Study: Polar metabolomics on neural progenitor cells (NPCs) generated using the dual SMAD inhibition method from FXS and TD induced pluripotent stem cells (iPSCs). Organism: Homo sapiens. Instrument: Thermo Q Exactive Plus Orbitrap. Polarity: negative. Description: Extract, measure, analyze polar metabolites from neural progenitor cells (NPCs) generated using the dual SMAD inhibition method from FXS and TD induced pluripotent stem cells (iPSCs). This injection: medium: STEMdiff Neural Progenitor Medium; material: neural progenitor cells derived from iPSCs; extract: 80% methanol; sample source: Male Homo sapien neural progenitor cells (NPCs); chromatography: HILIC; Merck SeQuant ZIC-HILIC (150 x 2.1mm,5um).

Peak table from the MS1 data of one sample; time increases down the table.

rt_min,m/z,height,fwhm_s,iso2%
3.26,226.092,1.3e5,7,-
3.26,228.052,1.3e5,13,-
3.26,178.081,1.3e5,9,-
3.28,202.073,1.2e6,9,-
3.28,160.051,1.0e6,46,-
3.28,150.030,1.0e6,10,-
3.28,191.057,9.1e5,31,-
3.28,116.024,9.0e5,10,-
3.28,216.089,8.5e5,26,-
3.28,214.073,8.3e5,10,-
3.28,120.019,7.3e5,10,-
3.28,185.082,7.1e5,10,-
3.28,174.066,6.5e5,9,-
3.28,89.013,6.4e5,34,-
3.28,117.019,6.3e5,6,-
3.28,159.030,6.2e5,9,-
3.28,147.030,5.7e5,9,-
3.28,135.019,4.8e5,9,-
3.28,169.051,4.8e5,10,-
3.28,177.041,4.8e5,36,-
3.28,158.035,4.6e5,9,-
3.28,176.082,4.5e5,26,-
3.28,176.057,4.0e5,9,-
3.28,148.062,4.0e5,9,-
3.28,218.068,3.8e5,9,-
3.28,203.057,3.8e5,9,-
3.28,115.029,3.6e5,26,-
3.28,189.041,3.4e5,26,-
3.28,143.035,3.4e5,10,-
3.28,118.003,3.2e5,9,-
3.28,76.987,3.2e5,7,-
3.28,172.051,2.9e5,9,-
3.28,197.083,2.9e5,26,-
3.28,146.046,2.8e5,7,-
3.28,217.073,2.8e5,26,-
3.28,215.093,2.8e5,9,-
3.28,212.057,2.8e5,7,-
3.28,144.019,2.7e5,6,-
3.28,190.061,2.6e5,7,-
3.28,92.013,2.5e5,34,-
3.28,198.954,2.5e5,107,-
3.28,216.052,2.3e5,7,-
3.28,124.014,2.2e5,9,-
3.28,158.081,2.1e5,20,-
3.28,215.068,2.1e5,7,-
3.28,194.056,2.0e5,9,-
3.28,187.098,2.0e5,49,-
3.28,186.041,2.0e5,9,-
3.28,195.067,1.9e5,7,-
3.28,207.052,1.8e5,6,-
3.28,204.052,1.8e5,7,-
3.28,175.025,1.8e5,26,-
3.28,127.014,1.8e5,10,-
3.28,170.071,1.7e5,14,-
3.28,217.084,1.6e5,7,-
3.28,219.052,1.4e5,7,-
3.28,176.065,1.4e5,17,-
3.28,103.029,1.3e5,6,-
3.28,156.040,1.3e5,10,-
3.28,145.059,1.3e5,6,-
3.28,151.025,1.3e5,6,-
3.31,100.998,5.4e5,4,-
3.31,115.002,1.7e5,36,-
3.31,102.055,1.5e5,7,-
3.31,91.039,1.3e5,7,-
3.33,176.038,7.4e5,20,-
3.35,122.966,1.4e5,11,-
3.40,189.089,1.7e5,17,-
3.40,117.054,1.6e5,26,-
3.40,80.010,1.4e5,21,-
3.42,152.045,1.1e6,16,-
3.42,165.077,8.1e5,47,-
3.42,117.020,7.6e5,26,-
3.42,115.014,7.5e5,7,-
3.42,140.045,7.0e5,21,-
3.42,160.062,6.8e5,14,-
3.42,174.078,6.7e5,16,-
3.42,179.057,5.6e5,16,-
3.42,97.003,5.4e5,14,-
3.42,151.061,4.6e5,16,-
3.42,109.003,4.1e5,11,-
3.42,137.046,4.0e5,36,-
3.42,84.019,3.9e5,9,-
3.42,119.035,3.4e5,13,-
3.42,141.029,3.1e5,14,-
3.42,123.066,2.8e5,14,-
3.42,85.003,2.7e5,6,-
3.42,106.043,2.7e5,7,-
3.42,112.003,2.6e5,14,-
3.42,85.039,2.5e5,7,-
3.42,220.084,2.4e5,8,-
3.42,106.036,2.4e5,14,-
3.42,168.077,2.2e5,11,-
3.42,164.057,2.1e5,24,-
3.42,206.068,2.1e5,6,-
3.42,129.029,2.0e5,6,-
3.42,214.109,1.8e5,37,-
3.42,153.041,1.8e5,10,-
3.42,192.088,1.6e5,21,-
3.42,148.070,1.6e5,26,-
